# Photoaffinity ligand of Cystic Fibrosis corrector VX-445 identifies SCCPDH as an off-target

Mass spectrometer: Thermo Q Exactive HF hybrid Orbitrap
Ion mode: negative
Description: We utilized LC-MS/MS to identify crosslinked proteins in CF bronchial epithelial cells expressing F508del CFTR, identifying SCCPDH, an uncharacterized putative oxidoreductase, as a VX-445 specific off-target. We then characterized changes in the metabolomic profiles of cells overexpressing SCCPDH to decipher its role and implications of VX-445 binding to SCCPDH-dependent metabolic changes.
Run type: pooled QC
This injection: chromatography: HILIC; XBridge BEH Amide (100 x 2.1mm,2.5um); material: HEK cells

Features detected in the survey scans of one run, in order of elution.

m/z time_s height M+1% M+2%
297.244 73 7.9e4 - -
346.031 73 6.1e4 - -
463.096 73 5.8e4 - -
376.052 73 5.7e4 - -
98.949 73 5.2e4 - -
583.121 73 4.1e4 50 -
92.022 73 3.7e4 - -
495.067 73 3.6e4 - -
581.283 73 3.0e4 - -
599.061 73 3.0e4 - -
524.062 73 2.9e4 - -
208.098 73 2.8e4 - -
225.025 73 2.2e5 8 -
389.077 73 1.7e5 26 20
372.065 73 1.5e5 - -
877.218 73 1.4e5 83 61
522.083 73 1.3e5 - -
373.063 73 1.1e5 20 -
655.070 73 5.9e4 63 -
806.197 73 5.9e4 44 -
494.070 73 5.3e4 - -
250.145 73 4.3e4 - -
571.048 73 3.7e4 - -
733.139 73 3.2e4 - -
450.043 73 3.2e4 - -
432.032 73 3.1e4 - -
285.065 74 2.3e5 - -
293.180 74 2.2e5 16 -
435.082 74 1.5e5 27 21
581.051 74 1.4e5 - -
523.079 74 8.4e4 35 -
659.119 74 6.8e4 42 -
170.028 74 6.8e4 - -
226.007 74 6.6e4 - -
479.214 74 6.4e4 28 -
465.075 74 4.3e4 - -
283.264 74 4.1e4 - -
286.065 74 3.7e4 - -
565.287 74 3.1e4 - -
583.029 74 2.9e4 - -
507.031 74 1.7e5 45 28
585.100 74 9.4e4 43 -
255.233 74 3.5e4 - -
360.084 74 2.9e4 - -
287.062 74 2.7e4 - -
523.063 74 7.7e4 - -
269.212 74 7.5e4 - -
279.164 74 6.3e4 - -
434.011 74 5.1e4 - -
539.094 74 4.3e4 - -
501.052 74 3.8e4 - -
337.206 74 3.8e4 - -
255.197 74 3.6e4 - -
96.960 74 3.1e4 - -
311.223 74 2.9e4 - -
224.032 74 1.2e5 - -
357.014 74 1.0e5 35 -
951.237 74 8.0e4 82 68
293.050 74 4.8e4 - -
295.068 74 4.5e4 - -
227.004 74 4.2e4 - -
347.029 74 3.8e4 - -
479.017 74 3.3e4 - -
207.139 74 3.3e4 - -
453.019 74 3.1e4 - -
506.051 74 2.8e4 - -
299.259 75 9.9e4 20 -
417.211 75 9.4e4 28 -
249.150 75 5.0e4 - -
247.044 75 4.1e4 - -
155.144 75 4.1e4 - -
451.040 75 3.6e4 - -
597.082 75 3.3e4 - -
298.047 75 2.4e5 9 11
433.012 75 1.9e5 - -
511.080 75 1.3e5 39 -
309.175 75 9.6e4 - -
230.987 75 3.2e4 - -
433.030 75 3.1e4 - -
587.097 75 2.9e4 - -
227.165 75 2.7e4 - -
315.058 75 2.7e5 - -
361.064 75 1.5e5 16 -
431.032 75 1.1e5 - -
449.044 75 1.1e5 - -
376.041 75 7.2e4 - -
421.030 75 6.8e4 - -
582.050 75 5.1e4 - -
327.191 75 3.3e4 - -
209.154 75 3.3e4 - -
169.833 75 3.2e4 - -
538.259 75 3.1e4 - -
271.228 75 1.2e5 - -
353.201 75 6.4e4 - -
435.008 75 6.3e4 - -
313.239 75 5.6e4 - -
282.995 75 4.4e4 - -
465.198 75 4.1e4 - -
436.191 75 3.7e4 - -
283.192 75 3.5e4 - -
525.041 75 3.2e4 - -
316.057 76 5.8e4 - -
451.219 76 4.1e4 - -
317.055 76 3.4e4 - -
513.077 76 3.3e4 - -
537.256 76 1.1e5 - -
497.029 76 7.5e4 39 -
451.023 76 7.4e4 - -
521.261 76 7.3e4 - -
391.056 76 6.5e4 - -
423.188 76 4.1e4 - -
464.222 76 4.1e4 - -
528.071 76 3.4e4 - -
255.822 76 3.0e4 - -
435.187 76 1.9e5 - -
293.176 76 8.8e4 - -
253.145 76 5.5e4 - -
283.080 76 4.6e4 - -
199.805 76 4.2e4 - -
199.134 76 3.8e4 - -
505.266 76 3.7e4 - -
150.988 76 3.6e4 - -
595.298 76 3.6e4 - -
473.005 76 3.3e4 - -
403.161 76 2.9e4 - -
271.013 76 2.8e4 - -
168.999 76 2.7e4 - -
211.097 76 7.7e4 - -
213.149 76 6.9e4 - -
152.035 76 4.4e4 - -
454.052 76 4.1e4 - -
269.176 76 3.3e4 - -
437.062 77 1.3e5 28 21
391.161 77 6.1e4 - -
611.293 77 5.3e4 - -
239.093 77 5.1e4 - -
243.124 77 4.5e4 - -
491.214 77 4.3e4 - -
271.192 77 4.1e4 - -
193.087 77 3.6e4 - -
315.137 77 3.4e4 - -
585.008 77 3.0e4 - -
669.336 77 2.8e4 - -
100.933 77 1.7e5 - -
463.219 77 1.5e5 - -
447.224 77 9.1e4 36 -
509.224 77 7.8e4 - -
347.011 77 7.0e4 - -
389.182 77 6.8e4 - -
195.810 77 6.7e4 - -
241.145 77 6.6e4 - -
168.030 77 4.6e4 - -
257.176 77 3.9e4 - -
475.219 77 3.8e4 - -
451.183 77 3.3e4 - -
685.330 77 3.2e4 - -
134.894 77 3.0e4 - -
270.171 77 3.0e4 - -
447.188 77 2.8e4 - -
283.155 77 2.8e4 - -
549.256 77 2.7e4 - -
583.298 77 2.7e4 - -
341.161 77 2.7e4 - -
493.266 77 2.7e4 - -
243.160 77 1.1e5 - -
285.207 77 8.4e4 - -
197.808 77 8.1e4 - -
435.224 77 5.5e4 - -
377.146 77 4.7e4 - -
315.182 77 4.5e4 - -
509.261 77 4.5e4 - -
427.033 77 4.5e4 - -
449.203 77 4.3e4 - -
167.836 77 4.3e4 - -
433.208 77 3.9e4 - -
257.819 77 3.8e4 - -
437.203 77 3.1e4 - -
215.165 78 7.0e4 - -
323.169 78 3.7e4 - -
255.160 78 2.9e4 - -
244.985 78 2.9e4 - -
375.166 78 5.7e4 - -
431.229 78 4.5e4 - -
405.177 78 3.6e4 - -
183.004 78 1.4e5 - -
477.235 78 4.8e4 - -
417.177 78 2.9e4 - -
377.004 78 1.6e5 - -
403.198 78 6.3e4 - -
151.039 78 6.1e4 - -
201.149 78 4.7e4 - -
185.118 78 4.7e4 - -
349.151 78 3.9e4 - -
309.153 78 3.3e4 - -
421.172 78 2.7e4 - -
211.046 79 1.1e5 - -
99.045 79 1.1e5 - -
215.092 79 9.8e4 - -
361.151 79 7.4e4 - -
270.208 79 5.2e4 - -
579.029 79 4.4e4 - -
509.010 79 4.2e4 - -
379.001 79 3.8e4 - -
167.107 79 2.9e4 - -
423.009 79 1.2e5 - -
358.994 79 1.1e5 25 -
93.009 79 7.2e4 - -
283.111 79 5.7e4 - -
135.045 79 5.5e4 - -
144.045 79 4.9e4 - -
247.963 79 3.6e4 - -
301.130 79 3.0e4 - -
373.151 79 3.0e4 - -
219.030 79 1.2e5 - -
242.039 79 9.8e4 - -
87.009 79 7.6e4 - -
229.144 79 7.5e4 - -
347.135 79 5.6e4 - -
97.066 79 5.6e4 - -
335.135 79 5.3e4 - -
288.044 79 4.3e4 - -
425.006 79 4.1e4 - -
301.166 79 3.9e4 - -
285.171 79 3.0e4 - -
561.038 79 2.8e4 - -
318.037 79 2.8e4 - -
121.029 79 2.4e5 - -
363.043 79 1.4e5 - -
215.129 79 9.7e4 - -
341.004 79 6.3e4 - -
434.992 79 5.7e4 - -
146.054 79 5.0e4 - -
376.024 79 3.6e4 - -
183.102 79 3.5e4 - -
300.992 79 3.3e4 - -
153.091 79 2.9e4 - -
111.044 79 2.9e4 - -
353.014 80 1.4e5 18 48
187.007 80 1.0e5 - -
378.003 80 4.0e4 - -
289.042 80 3.2e4 - -
364.042 80 3.0e4 - -
252.994 80 2.7e4 - -
301.006 80 1.5e5 - -
317.037 80 1.2e5 - -
155.107 80 4.9e4 - -
213.113 80 4.9e4 - -
315.145 80 4.2e4 - -
319.140 80 4.1e4 - -
302.005 80 3.6e4 - -
359.172 80 3.3e4 - -
313.130 80 2.9e4 - -
385.011 80 2.7e4 - -
375.025 80 1.3e5 - -
346.031 80 6.2e4 - -
510.990 80 5.1e4 - -
333.120 80 4.1e4 - -
257.103 80 3.9e4 - -
152.001 80 3.9e4 - -
393.177 80 3.7e4 - -
451.003 80 3.3e4 - -
365.040 80 2.8e4 - -
407.156 80 2.8e4 - -
380.033 80 7.5e4 - -
491.163 80 5.3e4 - -
347.029 80 3.6e4 - -
377.022 80 2.9e4 - -
419.033 80 2.8e4 - -
333.156 81 1.0e5 - -
187.134 81 6.9e4 - -
213.015 81 6.5e4 - -
127.039 81 5.0e4 - -
257.140 81 4.5e4 - -
456.031 81 3.8e4 - -
226.987 81 2.8e4 - -
171.102 81 2.3e5 - -
419.193 81 1.2e5 - -
241.108 81 1.2e5 - -
199.097 81 1.1e5 - -
317.161 81 7.5e4 - -
155.071 81 6.8e4 - -
391.198 81 6.7e4 - -
227.092 81 6.7e4 - -
113.060 81 5.4e4 - -
157.086 81 4.7e4 - -
429.012 81 4.5e4 - -
106.040 81 1.5e5 - -
407.193 81 8.1e4 - -
493.230 81 6.1e4 - -
162.982 81 4.3e4 - -
383.015 81 4.1e4 - -
347.171 81 3.6e4 - -
557.922 81 2.9e4 - -
197.082 81 2.8e4 - -
201.113 82 1.7e5 13 -
345.156 82 1.4e5 19 -
289.130 82 9.7e4 19 -
505.011 82 8.1e4 34 53
305.124 82 4.8e4 - -
379.161 82 3.7e4 - -
421.208 82 3.3e4 - -
317.124 82 1.2e5 - -
387.026 82 4.2e4 - -
481.230 82 3.8e4 - -
336.993 82 3.8e4 - -
532.029 82 3.8e4 - -
228.160 82 2.2e5 14 -
273.135 82 7.1e4 - -
465.234 82 5.0e4 - -
271.119 82 4.4e4 - -
567.267 82 3.5e4 - -
363.167 82 3.1e4 - -
185.082 83 9.5e4 - -
108.045 83 4.1e4 - -
329.161 83 3.9e4 - -
333.018 83 3.2e4 - -
415.021 83 3.0e4 - -
255.124 83 2.8e4 - -
239.129 84 4.6e4 - -
236.096 84 1.1e5 - -
159.102 84 6.2e4 - -
227.129 84 1.0e5 - -
135.970 84 7.0e4 - -
331.140 84 4.7e4 - -
125.096 84 3.6e4 - -
169.087 84 3.4e4 - -
269.140 84 3.3e4 - -
348.991 84 1.1e5 21 -
214.145 85 2.3e5 12 -
360.973 85 3.7e4 - -
436.971 86 6.1e4 27 23
287.114 86 3.7e4 - -
740.549 86 1.7e5 44 11
170.985 86 9.4e4 - -
430.991 86 4.5e4 - -
297.171 86 3.2e4 - -
173.081 86 2.7e5 11 -
178.880 86 1.0e5 - -
278.995 86 9.0e4 - -
255.088 86 5.5e4 - -
354.993 86 4.7e4 - -
209.004 86 4.3e4 - -
280.992 86 3.4e4 - -
127.076 86 3.3e4 - -
483.903 86 3.0e4 - -
365.024 86 2.8e4 - -
482.176 86 2.7e4 - -
271.013 86 1.4e5 - -
259.119 86 8.0e4 - -
171.066 86 6.7e4 - -
176.998 86 4.6e4 - -
180.878 86 4.6e4 - -
200.129 86 4.4e4 - -
229.108 86 3.9e4 - -
747.520 86 3.7e4 - -
539.956 86 3.5e4 - -
458.011 86 2.8e4 - -
244.018 86 2.8e4 - -
301.006 87 2.6e5 - -
227.004 87 2.4e5 - -
243.018 87 1.7e5 - -
302.005 87 5.7e4 - -
261.135 87 4.9e4 - -
291.021 87 3.2e4 - -
377.004 87 1.2e5 - -
155.874 87 1.6e5 - -
303.003 87 3.3e4 - -
144.991 87 7.0e4 - -
802.563 87 5.5e4 57 -
290.024 87 5.2e4 - -
157.872 87 4.4e4 - -
694.432 87 3.8e4 52 -
509.008 88 1.9e5 27 28
137.024 88 1.8e5 9 -
776.547 88 9.6e4 - -
93.035 88 7.2e4 - -
797.607 88 6.1e4 - -
409.236 88 3.8e4 - -
364.995 88 3.7e4 - -
304.964 88 3.1e4 - -
378.003 88 3.1e4 - -
213.025 88 2.2e5 - -
506.289 88 2.0e5 30 -
167.020 88 1.4e5 - -
358.010 88 9.1e4 23 -
572.385 88 7.5e4 - -
359.008 88 7.1e4 - -
478.258 88 6.2e4 - -
371.060 88 5.3e4 - -
249.078 88 4.5e4 - -
409.273 88 4.0e4 - -
210.884 88 3.5e4 - -
566.311 88 3.4e4 - -
477.038 88 3.2e4 - -
530.289 88 3.1e4 - -
531.010 88 2.7e4 - -
207.012 88 1.5e5 11 -
540.331 88 1.4e5 29 -
594.342 88 7.1e4 33 -
509.289 88 6.8e4 31 -
